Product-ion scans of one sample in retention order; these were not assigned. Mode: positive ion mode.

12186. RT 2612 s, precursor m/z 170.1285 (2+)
59.0606		0.07
68.0496		0.07
70.0652		0.16
92.0494		0.07
93.0573		0.07
111.0917		1.00
112.0757		0.04
170.1288		0.10

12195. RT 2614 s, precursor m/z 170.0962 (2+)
59.0606		0.06
68.0496		0.07
70.0652		0.15
92.0494		0.08
93.0573		0.08
111.0917		1.00
112.0757		0.03
170.0964		0.84

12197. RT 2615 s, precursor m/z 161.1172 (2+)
56.1571		0.06
57.0701		0.08
57.4458		0.06
65.5907		0.06
68.4375		0.08
72.3172		0.07
72.3192		0.06
75.2819		0.06
80.8484		0.06
87.0441		1.00
113.8489		0.07
119.0857		0.11
156.8833		0.07
159.5501		0.07

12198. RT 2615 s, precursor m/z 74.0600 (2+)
57.0338		0.09
74.0600		1.00

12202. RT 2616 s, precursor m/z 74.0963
74.0600		0.05
74.0964		1.00

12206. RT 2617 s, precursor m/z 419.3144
57.0702		0.49
71.0856		1.00
85.1012		0.48
149.0233		0.96

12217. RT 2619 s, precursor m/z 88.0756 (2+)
56.0498		0.01
60.0446		0.02
70.0652		0.32
71.0492		0.02
72.9981		0.04
88.0757		1.00

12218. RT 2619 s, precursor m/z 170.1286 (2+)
59.0606		0.06
68.0496		0.07
70.0652		0.16
92.0495		0.07
93.0572		0.07
111.0917		1.00
112.0757		0.04
170.1288		0.11

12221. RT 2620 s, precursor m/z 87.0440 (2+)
55.5028		0.02
58.3261		0.02
59.0494		0.19
60.8549		0.02
62.2756		0.02
63.8888		0.02
66.6534		0.02
70.0652		0.33
73.6185		0.02
82.0023		0.02
82.0045		0.02
87.0441		1.00
91.6230		0.02

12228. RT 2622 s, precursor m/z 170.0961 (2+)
59.0606		0.05
68.0495		0.08
70.0652		0.16
92.0495		0.07
93.0573		0.07
111.0916		1.00
112.0757		0.05
170.0963		0.85

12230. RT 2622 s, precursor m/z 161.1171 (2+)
57.0701		0.15
63.4548		0.06
84.7088		0.07
87.0441		1.00
87.1447		0.06
91.6232		0.09
95.8683		0.06
96.2817		0.06
105.0699		0.11
110.5241		0.06
119.0855		0.25
122.3978		0.06
133.1009		0.08
136.6268		0.07

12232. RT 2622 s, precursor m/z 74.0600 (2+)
57.0338		0.11
74.0600		1.00

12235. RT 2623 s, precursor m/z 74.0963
57.0338		0.01
74.0964		1.00

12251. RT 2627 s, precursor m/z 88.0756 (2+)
56.0497		0.01
60.0447		0.03
70.0652		0.34
71.0491		0.01
72.9980		0.03
88.0757		1.00

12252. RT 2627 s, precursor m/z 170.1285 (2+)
59.0606		0.06
68.0495		0.08
70.0652		0.16
92.0494		0.09
93.0572		0.08
111.0916		1.00
112.0756		0.04
170.1288		0.10

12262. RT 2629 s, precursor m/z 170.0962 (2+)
59.0607		0.07
68.0496		0.07
70.0652		0.15
92.0494		0.09
93.0573		0.07
111.0917		1.00
112.0756		0.04
170.0964		0.88

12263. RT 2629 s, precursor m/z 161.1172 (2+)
52.1315		0.07
53.6625		0.07
57.0702		0.06
69.9448		0.06
73.5019		0.06
87.0441		1.00
93.5407		0.06
96.9952		0.08
105.0699		0.14
112.7063		0.06
113.8132		0.07
126.0370		0.07
133.1010		0.08
174.9966		0.08

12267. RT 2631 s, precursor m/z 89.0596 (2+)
50.5265		0.02
57.1794		0.02
58.0290		0.16
62.0447		0.02
71.0686		0.03
72.0444		0.12
79.2193		0.02
79.2889		0.02
82.7217		0.02
89.0597		1.00
91.6854		0.03

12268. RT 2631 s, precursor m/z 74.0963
57.0338		0.01
74.0964		1.00

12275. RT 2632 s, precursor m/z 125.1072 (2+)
55.0545		0.03
69.0336		0.01
69.0700		0.01
79.0542		0.01
83.0491		0.01
83.0603		0.01
84.0808		0.07
96.0681		0.02
96.0808		0.03
97.0647		0.01
97.0760		0.01
107.0854		0.02
110.0838		0.02
125.1074		1.00

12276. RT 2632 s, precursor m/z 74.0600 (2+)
57.0337		0.14
74.0600		1.00

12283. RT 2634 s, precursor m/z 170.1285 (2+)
59.0606		0.06
68.0496		0.09
70.0652		0.14
92.0494		0.08
93.0573		0.09
111.0917		1.00
112.0757		0.05
170.1287		0.09

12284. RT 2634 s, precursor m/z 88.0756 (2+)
60.0446		0.01
70.0652		0.35
71.0491		0.02
72.9981		0.04
88.0757		1.00

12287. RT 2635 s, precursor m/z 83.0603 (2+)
53.0389		0.03
55.0546		1.00
56.0498		0.09
83.0603		0.17

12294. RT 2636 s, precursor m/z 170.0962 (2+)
59.0606		0.07
68.0496		0.08
70.0652		0.15
92.0495		0.09
93.0573		0.08
111.0917		1.00
112.0756		0.05
170.0964		0.97

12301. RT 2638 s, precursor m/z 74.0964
74.0601		0.06
74.0964		1.00

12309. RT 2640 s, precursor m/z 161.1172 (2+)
57.0701		0.10
64.7457		0.07
66.4507		0.07
70.8464		0.08
80.9759		0.07
82.5340		0.07
87.0440		1.00
109.0409		0.07
109.4366		0.07
115.2753		0.08
119.0854		0.08
119.8699		0.07
133.0649		0.08
133.1013		0.10

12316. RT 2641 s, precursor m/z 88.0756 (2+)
56.0497		0.02
60.0446		0.03
70.0652		0.35
71.0491		0.02
72.9980		0.03
88.0756		1.00

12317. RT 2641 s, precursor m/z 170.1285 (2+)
59.0606		0.07
68.0495		0.07
70.0651		0.15
92.0494		0.09
93.0572		0.07
111.0916		1.00
112.0756		0.05
170.1286		0.11

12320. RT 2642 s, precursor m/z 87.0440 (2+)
55.7111		0.02
59.0494		0.18
62.2545		0.02
69.0336		0.04
70.0652		0.28
74.7210		0.02
85.5086		0.02
87.0441		1.00
90.2705		0.02
97.1811		0.03
104.3336		0.02

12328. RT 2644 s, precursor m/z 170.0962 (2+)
59.0606		0.06
68.0496		0.07
70.0652		0.14
92.0495		0.08
93.0573		0.08
111.0917		0.96
112.0757		0.04
170.0964		1.00

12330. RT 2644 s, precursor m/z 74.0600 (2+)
74.0600		0.05
74.0964		1.00

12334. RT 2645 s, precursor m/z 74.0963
57.0337		0.01
74.0964		1.00

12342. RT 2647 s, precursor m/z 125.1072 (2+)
55.0545		0.03
67.0543		0.01
69.0335		0.01
69.0699		0.03
79.0541		0.02
82.0650		0.01
83.0603		0.01
84.0808		0.10
96.0807		0.04
97.0648		0.01
97.0760		0.01
107.0855		0.01
110.0839		0.01
125.1073		1.00

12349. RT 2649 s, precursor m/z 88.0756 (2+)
60.0446		0.02
70.0652		0.35
71.0492		0.01
72.9981		0.04
88.0757		1.00

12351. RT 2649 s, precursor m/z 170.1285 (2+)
59.0606		0.06
68.0495		0.06
70.0651		0.16
92.0494		0.10
93.0572		0.10
111.0916		1.00
112.0756		0.05
170.1287		0.11

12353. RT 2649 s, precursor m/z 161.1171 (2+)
57.0702		0.15
73.9380		0.07
87.0440		1.00
100.6068		0.08
105.0699		0.14
109.7512		0.08
120.0556		0.08
125.6535		0.08
132.4145		0.07
133.0648		0.15
133.1013		0.12
134.0713		0.09
152.3642		0.09
158.7278		0.08

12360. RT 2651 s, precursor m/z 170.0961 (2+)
59.0606		0.05
68.0496		0.09
70.0652		0.13
92.0494		0.09
93.0572		0.06
111.0916		0.92
112.0756		0.03
170.0963		1.00

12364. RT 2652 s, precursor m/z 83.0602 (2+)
53.0025		0.03
53.0389		0.04
55.0545		1.00
56.0498		0.06
83.0603		0.11

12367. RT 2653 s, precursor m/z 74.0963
74.0600		0.06
74.0964		1.00

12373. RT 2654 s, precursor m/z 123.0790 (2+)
57.0701		0.02
64.9936		0.02
67.0543		0.16
69.1766		0.02
79.0542		0.02
80.0495		0.02
81.0698		0.30
81.1107		0.01
82.0525		0.70
91.8079		0.02
94.0346		0.02
95.0602		0.02
95.0856		0.13
123.0804		1.00

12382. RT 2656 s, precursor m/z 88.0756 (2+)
60.0447		0.02
70.0652		0.33
71.0492		0.01
72.9981		0.05
88.0757		1.00

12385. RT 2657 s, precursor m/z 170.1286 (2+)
59.0607		0.05
68.0496		0.08
70.0652		0.16
92.0494		0.10
93.0573		0.07
111.0917		1.00
112.0757		0.03
170.1289		0.09

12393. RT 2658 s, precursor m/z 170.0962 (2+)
59.0606		0.06
68.0496		0.07
70.0652		0.14
92.0494		0.08
93.0573		0.08
111.0917		0.93
112.0756		0.04
170.0964		1.00

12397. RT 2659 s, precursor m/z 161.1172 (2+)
57.0701		0.12
59.0495		0.08
63.0111		0.08
63.5281		0.07
72.0808		0.09
87.0441		1.00
89.8822		0.07
92.3929		0.08
105.3430		0.07
121.4359		0.08
133.0647		0.11
133.1014		0.17
149.5787		0.08
151.0428		0.07

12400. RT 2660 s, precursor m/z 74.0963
74.0601		0.05
74.0964		1.00

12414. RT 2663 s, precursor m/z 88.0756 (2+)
56.0497		0.01
60.0446		0.02
70.0652		0.37
71.0492		0.01
72.9980		0.04
88.0757		1.00

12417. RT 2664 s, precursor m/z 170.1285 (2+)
59.0606		0.06
68.0495		0.09
70.0652		0.15
92.0494		0.10
93.0573		0.10
111.0917		1.00
112.0757		0.04
170.1288		0.09

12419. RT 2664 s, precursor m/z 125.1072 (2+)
55.0545		0.03
69.0699		0.01
79.0542		0.02
81.0699		0.01
82.0651		0.01
83.0490		0.01
83.0855		0.01
84.0808		0.10
96.0807		0.03
97.0647		0.01
107.0854		0.01
110.0838		0.01
111.8821		0.01
125.1073		1.00

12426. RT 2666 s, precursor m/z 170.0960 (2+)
59.0607		0.05
68.0496		0.05
70.0652		0.11
92.0495		0.09
93.0573		0.08
111.0917		0.81
112.0758		0.03
170.0964		1.00

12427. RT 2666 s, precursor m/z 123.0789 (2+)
55.0546		0.02
57.0701		0.02
67.0544		0.12
79.0541		0.03
80.0494		0.02
81.0699		0.30
82.0525		0.66
90.4964		0.02
95.0854		0.15
96.0443		0.03
101.0556		0.02
123.0805		1.00
143.6074		0.02
144.6505		0.02

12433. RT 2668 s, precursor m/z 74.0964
74.0601		0.05
74.0964		1.00

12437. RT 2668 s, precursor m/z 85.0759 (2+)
56.0541		0.04
59.1583		0.05
63.2234		0.05
65.1337		0.04
65.2138		0.05
67.0543		0.05
68.0495		0.05
73.3189		0.05
74.8721		0.05
77.6218		0.05
85.0760		1.00
91.6212		0.25
98.1486		0.04
101.1851		0.05

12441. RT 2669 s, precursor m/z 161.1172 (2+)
57.0702		0.13
59.0494		0.10
79.3978		0.07
87.0440		1.00
105.0700		0.17
119.0857		0.18
119.1337		0.07
132.0827		0.07
133.0650		0.10
133.1012		0.10
140.1183		0.08
141.2292		0.09
154.0999		0.07
171.5452		0.08

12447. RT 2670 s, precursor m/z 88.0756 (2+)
56.0497		0.02
60.0446		0.02
70.0652		0.36
71.0492		0.02
72.9980		0.04
88.0757		1.00

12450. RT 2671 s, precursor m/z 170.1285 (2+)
59.0606		0.06
68.0496		0.08
70.0652		0.15
92.0494		0.12
93.0572		0.10
111.0916		1.00
112.0756		0.04
170.1287		0.09

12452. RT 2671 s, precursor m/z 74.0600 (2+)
74.0600		0.06
74.0964		1.00

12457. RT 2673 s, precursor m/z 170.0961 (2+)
59.0606		0.04
68.0496		0.06
70.0652		0.13
92.0494		0.09
93.0573		0.07
111.0917		0.78
112.0756		0.02
170.0964		1.00

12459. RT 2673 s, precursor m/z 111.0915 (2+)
55.0181		0.02
55.0545		0.04
68.0496		0.05
68.9972		0.17
69.0700		0.10
70.0652		0.13
83.0603		0.01
93.0699		0.02
96.0682		0.02
111.0917		1.00

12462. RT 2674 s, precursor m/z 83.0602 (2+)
53.0026		0.03
53.0389		0.04
55.0546		1.00
56.0498		0.06
83.0604		0.10

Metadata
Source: Mus musculus
Mass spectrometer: Thermo Exactive Plus Orbitrap
Method: HILIC, positive mode
Time: 9 h
Material: bone marrow-derived macrophages
Treatment: LPS
Genotype: wild type
Sample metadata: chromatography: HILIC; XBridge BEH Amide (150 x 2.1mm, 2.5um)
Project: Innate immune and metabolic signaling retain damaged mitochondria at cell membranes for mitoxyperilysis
